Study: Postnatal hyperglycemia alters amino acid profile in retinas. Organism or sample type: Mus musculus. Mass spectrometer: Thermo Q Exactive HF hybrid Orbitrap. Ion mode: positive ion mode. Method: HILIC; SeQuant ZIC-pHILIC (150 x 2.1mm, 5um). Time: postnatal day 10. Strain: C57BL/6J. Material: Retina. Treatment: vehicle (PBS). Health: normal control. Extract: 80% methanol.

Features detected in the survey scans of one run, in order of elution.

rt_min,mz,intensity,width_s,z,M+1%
14.53,348.0700,5.5e4,23,-,-
14.53,214.0988,4.5e4,28,-,-
14.53,103.8139,3.9e4,16,-,-
14.53,876.3197,3.2e4,16,-,-
14.53,210.0968,3.1e4,19,-,-
14.53,256.1651,2.7e4,36,-,-
14.53,979.2102,2.7e4,11,2,105
14.53,301.1691,2.6e4,12,-,-
14.53,298.5697,2.5e4,10,-,-
14.53,244.0926,2.2e4,16,-,-
14.53,270.0580,2.2e4,11,-,-
14.56,304.1610,1.7e5,12,1,12
14.56,621.3188,9.5e4,38,-,-
14.56,710.3648,7.8e4,24,-,-
14.56,212.0391,4.7e4,26,-,-
14.56,222.8179,4.2e4,12,-,-
14.56,104.3999,4.2e4,15,-,-
14.56,104.4019,3.5e4,12,-,-
14.56,306.9848,2.9e4,13,-,-
14.56,684.1242,2.7e4,15,-,-
14.56,356.2904,2.5e4,26,-,-
14.56,782.0948,2.3e4,10,-,-
14.58,263.0869,1.8e5,13,1,12
14.58,276.1549,1.3e5,12,1,15
14.58,621.6941,4.5e4,19,-,-
14.58,271.0532,2.7e4,10,-,-
14.58,461.6286,2.3e4,26,-,-
14.60,755.0911,5.3e4,19,-,-
14.60,502.0022,4.7e4,17,-,-
14.60,245.0765,3.3e4,12,-,-
14.60,161.1282,2.6e4,23,-,-
14.60,170.0921,2.3e4,10,-,-
14.60,353.4327,2.1e4,22,-,-
14.62,712.1299,6.4e4,17,-,-
14.62,556.1376,4.0e4,10,-,-
14.64,109.0762,7.4e4,30,-,-
14.64,462.1939,3.5e4,9,-,-
14.64,310.0863,3.2e4,29,-,-
14.64,235.9127,2.9e4,192,-,-
14.64,213.0940,2.5e4,17,-,-
14.66,76.0764,3.2e4,12,-,-
14.66,97.0766,2.8e4,243,-,-
14.66,278.5721,2.8e4,14,-,-
14.66,388.1091,2.7e4,9,-,-
14.69,831.0762,3.4e4,13,-,-
14.69,212.1521,3.3e4,8,-,-
14.69,339.3448,3.0e4,507,-,-
14.71,104.0503,3.1e4,15,-,-
14.71,240.9150,2.7e4,10,-,-
14.71,193.9878,2.2e4,26,-,-
14.73,466.0134,1.0e5,30,1,11
14.73,260.0008,4.1e4,26,-,-
14.73,585.9627,2.5e4,19,-,-
14.75,235.9502,2.5e4,17,-,-
14.75,563.9806,2.1e4,16,-,-
14.77,104.1273,1.9e5,5,-,-
14.77,487.9201,2.1e4,12,-,-
14.80,104.0880,1.8e5,8,-,-
14.80,104.0891,1.3e5,7,-,-
14.84,133.0277,1.7e5,12,-,-
14.84,252.9766,1.4e5,15,-,-
14.84,248.0213,1.2e5,12,-,-
14.84,338.0301,9.1e4,17,-,-
14.84,367.9706,4.0e4,12,-,-
14.84,363.0151,2.5e4,11,-,-
14.86,137.9831,1.7e5,16,-,-
14.86,257.9320,1.4e5,20,-,-
14.86,372.9259,3.4e4,16,-,-
14.86,179.0094,2.1e4,17,-,-
14.89,240.9055,3.1e4,20,-,-
14.89,377.8814,2.3e4,20,-,-
14.89,360.0121,2.2e4,19,-,-
14.91,382.8368,6.4e4,19,-,-
14.93,262.8875,2.6e5,21,-,-
14.93,183.9649,1.7e5,23,-,-
14.95,104.1272,6.7e4,12,-,-
14.95,663.1421,2.1e4,15,-,-
14.95,264.0710,2.1e4,18,-,-
14.98,89.0715,4.0e4,32,-,-
14.98,318.8924,3.5e4,25,-,-
14.98,284.8694,3.2e4,15,-,-
14.98,240.9563,2.3e4,23,-,-
15.00,164.9205,2.0e5,68,-,-
15.05,205.1545,1.9e5,18,1,8
15.05,265.1114,1.4e5,39,-,-
15.05,198.9433,5.1e4,99,-,-
15.05,334.9654,2.1e4,18,-,-
15.07,210.0607,4.1e4,41,-,-
15.09,122.0714,2.3e4,45,-,-
15.11,262.8971,6.8e4,68,-,-
15.11,487.9954,2.2e4,29,-,-
15.14,628.0667,2.6e4,16,-,-
15.18,406.1455,2.1e4,25,-,-
15.21,260.1966,1.1e5,21,1,12
15.21,188.1154,9.8e4,15,-,-
15.21,236.9979,9.4e4,69,1,9
15.21,606.0846,7.5e4,15,1,20
15.21,206.1517,4.2e4,26,2,27
15.23,375.2235,3.6e4,15,-,-
15.23,341.0030,3.3e4,72,-,-
15.23,330.0727,3.2e4,75,-,-
15.23,362.9849,2.9e4,65,-,-
15.25,165.0880,2.4e5,69,-,-
15.32,508.0453,4.4e4,14,-,-
15.34,486.0633,1.0e5,14,1,15
15.39,134.1176,3.3e4,33,-,-
15.41,371.6043,1.2e5,13,2,23
15.41,742.2025,4.8e4,14,1,30
15.41,157.0801,3.9e4,79,-,-
15.41,399.1444,3.4e4,71,-,-
15.51,258.9799,2.8e4,105,-,-
15.60,424.1019,5.0e4,14,-,-
15.60,340.8839,2.5e4,108,-,-
15.62,446.0839,2.1e4,12,-,-
15.64,262.9066,7.0e4,108,-,-
15.64,387.1396,3.9e4,29,1,21
15.64,218.9840,3.3e4,119,-,-
15.64,284.8790,2.9e4,115,-,-
15.64,240.9247,2.8e4,108,-,-
15.67,183.9745,5.2e4,115,-,-
15.67,300.8915,2.9e4,95,-,-
15.69,220.9252,8.7e4,115,-,-
15.71,105.1027,3.6e4,95,-,-
15.74,193.0946,4.6e4,102,-,-
15.74,284.8885,2.3e4,89,-,-
15.78,306.0751,5.9e4,15,-,-
15.78,328.0571,3.1e4,15,-,-
15.85,301.1521,3.4e4,18,-,-
15.92,221.1495,2.3e4,20,-,-
15.95,84.0814,3.2e4,24,-,-
15.97,105.0428,7.4e4,127,-,-
15.97,217.9500,3.9e4,114,-,-
15.97,250.0377,3.6e4,18,-,-
16.02,130.0864,5.3e4,26,-,-
16.02,603.0239,4.5e4,17,1,21
16.04,598.0685,7.7e4,17,1,19
16.06,405.0093,2.1e4,15,-,-
16.11,523.9982,5.6e4,48,-,-
16.11,203.0973,3.1e4,26,-,-
16.11,625.0058,3.0e4,17,-,-
16.20,204.1474,3.7e4,25,-,-
16.20,239.9318,3.4e4,110,-,-
16.22,242.9071,4.8e4,108,-,-
16.22,164.1281,2.8e4,29,-,-
16.41,186.9119,7.4e4,101,-,-
16.41,204.9224,2.2e4,92,-,-
16.43,226.9042,3.7e4,89,-,-
16.43,359.2401,2.8e4,97,-,-
16.45,296.9179,2.2e4,53,-,-
16.50,76.0764,8.5e4,26,-,-
16.52,234.9176,5.7e4,80,-,-
16.59,202.9214,6.9e4,85,-,-
16.59,214.6468,4.9e4,22,2,26
16.59,162.9290,4.3e4,91,-,-
16.64,136.9499,2.1e4,74,-,-
16.66,144.9275,5.1e4,93,-,-
16.66,204.9129,4.2e4,118,-,-
16.66,274.9099,2.1e4,47,-,-
16.68,268.8930,2.7e4,64,-,-
16.73,168.9460,1.2e5,82,-,-
16.78,185.1284,1.0e5,25,2,19
16.78,203.9555,4.7e4,96,-,-
16.80,369.2494,9.0e4,24,-,-
16.87,250.0507,3.9e4,60,-,-
16.89,485.9892,2.3e4,27,-,-
16.97,179.1284,1.2e5,24,2,20
16.97,257.1526,1.1e5,18,1,11
16.97,357.2492,9.6e4,26,1,19
16.97,189.2074,3.9e4,7,-,-
16.97,485.9995,3.7e4,25,-,-
16.99,383.1292,1.9e5,10,1,14
16.99,555.1466,1.9e5,14,-,-
16.99,388.0222,1.8e5,23,1,11
16.99,130.0863,6.7e4,24,-,-
16.99,130.0499,5.4e4,18,-,-
16.99,230.0955,4.9e4,21,-,-
16.99,423.0319,4.6e4,21,-,-
17.02,339.1032,1.2e5,13,1,12
17.02,687.1107,1.2e5,14,1,23
17.02,276.0710,1.1e5,13,1,11
17.02,660.1731,9.0e4,11,1,25
17.02,194.0446,8.8e4,13,-,-
17.02,258.0605,7.6e4,14,-,-
17.02,286.0553,7.1e4,14,1,16
17.02,464.0176,6.6e4,24,1,14
17.02,425.1398,6.5e4,10,1,18
17.02,212.0552,6.1e4,13,-,-
17.02,464.0076,5.0e4,24,-,-
17.02,84.0450,3.8e4,15,-,-
17.02,492.1823,3.7e4,10,-,-
17.02,84.0814,3.3e4,27,-,-
17.02,422.0358,2.3e4,15,-,-
17.02,382.0141,2.1e4,18,-,-
17.04,284.1964,6.9e4,27,-,-
17.04,421.1813,5.5e4,11,1,21
17.04,401.0499,5.1e4,16,1,19
17.04,189.2061,4.3e4,18,-,-
17.04,709.0927,4.1e4,14,1,23
17.04,212.0379,3.2e4,15,-,-
17.04,212.1503,3.2e4,35,-,-
